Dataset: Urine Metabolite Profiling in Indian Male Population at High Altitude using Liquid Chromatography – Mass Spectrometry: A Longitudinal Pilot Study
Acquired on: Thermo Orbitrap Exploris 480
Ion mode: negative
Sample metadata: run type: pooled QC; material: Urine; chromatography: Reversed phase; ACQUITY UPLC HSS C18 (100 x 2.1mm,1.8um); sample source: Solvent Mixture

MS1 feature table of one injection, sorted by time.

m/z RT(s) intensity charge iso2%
121.029 400 1.5e7 - -
237.040 400 1.4e7 - -
331.139 400 6.2e6 - -
389.216 400 5.4e6 - -
607.204 400 3.6e6 - -
360.147 400 3.6e6 - -
465.196 400 3.5e6 - -
885.300 400 3.0e6 - -
621.219 400 2.9e6 - -
184.097 400 2.9e6 - -
887.352 400 2.5e6 - -
631.204 400 2.4e6 - -
549.290 400 1.9e6 - -
510.196 401 1.5e7 - -
325.092 401 1.5e7 - -
165.091 401 1.0e7 - -
695.256 401 7.2e6 - -
731.220 401 6.1e6 - -
677.246 401 5.9e6 - -
217.144 401 4.5e6 - -
491.211 401 4.2e6 - -
397.149 401 3.9e6 - -
246.047 401 3.5e6 - -
270.143 401 2.7e6 - -
629.225 401 2.1e6 - -
287.149 402 1.6e7 - -
142.066 402 1.2e7 - -
168.045 402 8.7e6 - -
289.074 402 7.0e6 - -
591.209 402 6.1e6 - -
189.113 402 5.6e6 - -
685.215 402 5.0e6 - -
303.053 402 4.2e6 - -
473.165 402 4.0e6 - -
280.118 402 3.7e6 - -
771.305 402 3.7e6 - -
777.352 402 2.1e6 - -
349.185 403 1.4e7 1 -
785.321 403 1.1e7 - -
160.076 403 1.0e7 - -
879.326 403 7.0e6 - -
271.118 403 5.7e6 - -
259.063 403 4.7e6 - -
384.173 403 4.4e6 - -
323.058 403 4.1e6 - -
248.989 403 3.7e6 - -
275.022 403 3.5e6 - -
839.295 403 2.9e6 - -
801.316 403 2.8e6 - -
321.154 403 2.7e6 - -
831.326 403 2.7e6 - -
312.180 403 2.5e6 - -
517.227 403 2.4e6 - -
305.032 403 2.1e6 - -
813.317 403 1.9e6 - -
151.040 403 1.9e6 - -
446.201 403 1.8e6 - -
651.230 404 1.5e7 - -
540.210 404 1.3e7 - -
315.097 404 1.2e7 - -
845.342 404 9.6e6 - -
257.102 404 6.4e6 - -
493.227 404 5.5e6 - -
311.112 404 5.1e6 - -
527.211 404 4.7e6 - -
273.133 404 4.6e6 - -
299.149 404 4.3e6 - -
891.346 404 3.8e6 - -
183.102 404 3.4e6 - -
322.132 404 3.4e6 - -
251.128 404 2.7e6 - -
301.128 404 2.6e6 - -
301.164 404 2.2e6 - -
491.190 405 1.6e7 1 -
385.185 405 1.5e7 1 -
691.316 405 7.5e6 1 -
751.337 405 7.4e6 - -
481.242 405 6.7e6 - -
437.143 405 6.0e6 - -
837.373 405 5.8e6 - -
805.311 405 5.3e6 - -
353.086 405 4.6e6 - -
593.189 405 4.5e6 - -
285.170 405 4.4e6 - -
791.331 405 4.1e6 - -
731.310 405 3.6e6 - -
847.357 405 3.5e6 - -
393.064 405 3.4e6 - -
833.378 405 2.4e6 - -
835.357 405 2.2e6 - -
269.139 406 1.6e7 - -
425.126 406 1.5e7 1 56
640.332 406 1.3e7 - -
407.064 406 1.1e7 - -
859.321 406 9.5e6 - -
572.251 406 7.0e6 - -
206.952 406 6.6e6 - -
447.091 406 4.7e6 - -
441.138 406 3.3e6 - -
835.393 406 3.1e6 - -
277.164 406 2.9e6 - -
359.079 406 2.8e6 - -
773.357 406 2.7e6 - -
789.352 406 2.4e6 - -
474.204 406 2.1e6 - -
831.362 406 1.8e6 - -
251.139 407 9.8e6 - -
270.147 407 8.2e6 - -
226.388 407 8.0e6 - -
515.204 407 7.4e6 - -
751.399 407 7.1e6 - -
653.326 407 7.0e6 - -
429.048 407 6.4e6 - -
528.189 407 6.2e6 - -
341.123 407 6.1e6 - -
226.017 407 6.1e6 - -
207.149 407 6.0e6 - -
137.024 407 5.7e6 - -
145.061 407 5.2e6 - -
435.222 407 4.4e6 - -
266.106 407 3.9e6 - -
229.537 407 2.8e6 - -
471.185 407 2.8e6 - -
411.128 407 2.6e6 - -
803.368 407 2.3e6 - -
697.353 408 1.4e7 1 -
475.217 408 1.4e7 1 -
364.102 408 1.1e7 - -
308.033 408 1.0e7 - -
461.201 408 7.0e6 1 -
713.347 408 6.6e6 - -
291.090 408 6.6e6 - -
531.279 408 6.0e6 - -
701.348 408 5.9e6 - -
715.363 408 5.9e6 - -
643.343 408 5.2e6 - -
645.358 408 5.0e6 - -
631.342 408 4.8e6 - -
489.232 408 4.7e6 - -
316.121 408 4.7e6 - -
305.126 408 4.6e6 - -
657.358 408 4.2e6 - -
727.243 408 4.1e6 - -
553.136 408 3.9e6 - -
273.006 408 3.6e6 - -
343.175 408 3.0e6 - -
497.201 408 3.0e6 - -
393.238 408 2.7e6 - -
567.116 408 2.0e6 - -
521.258 408 1.8e6 - -
203.128 409 1.5e7 - -
199.097 409 1.2e7 - -
373.185 409 1.0e7 1 -
457.170 409 8.6e6 - -
473.201 409 7.6e6 - -
387.074 409 7.3e6 - -
411.110 409 5.1e6 - -
369.227 409 4.8e6 - -
222.973 409 4.0e6 - -
595.249 409 3.8e6 - -
811.420 409 3.7e6 - -
374.144 409 3.1e6 - -
421.206 409 3.0e6 - -
927.438 409 2.7e6 - -
239.128 409 2.6e6 - -
347.206 409 2.1e6 - -
197.081 410 1.5e7 - -
279.134 410 1.4e7 - -
153.092 410 1.2e7 - -
507.189 410 7.1e6 - -
281.069 410 6.1e6 - -
463.217 410 5.0e6 - -
883.358 410 3.2e6 - -
469.170 410 2.9e6 - -
368.170 410 1.8e6 - -
229.017 411 1.1e7 - -
370.131 411 9.2e6 - -
386.126 411 8.8e6 - -
827.331 411 7.6e6 - -
179.071 411 6.6e6 - -
259.118 411 6.2e6 - -
825.335 411 4.6e6 - -
360.158 411 4.1e6 - -
319.081 411 4.0e6 - -
449.237 411 3.7e6 - -
817.347 411 3.4e6 - -
247.027 411 2.9e6 - -
743.274 411 2.8e6 - -
869.341 411 2.1e6 - -
882.342 411 2.0e6 - -
357.154 411 1.9e6 - -
871.357 412 6.6e6 1 -
396.111 412 6.2e6 - -
343.084 412 5.7e6 - -
274.173 412 5.2e6 - -
228.123 412 5.1e6 - -
765.259 412 4.6e6 - -
489.196 412 4.2e6 - -
261.006 412 3.4e6 - -
799.300 412 3.3e6 - -
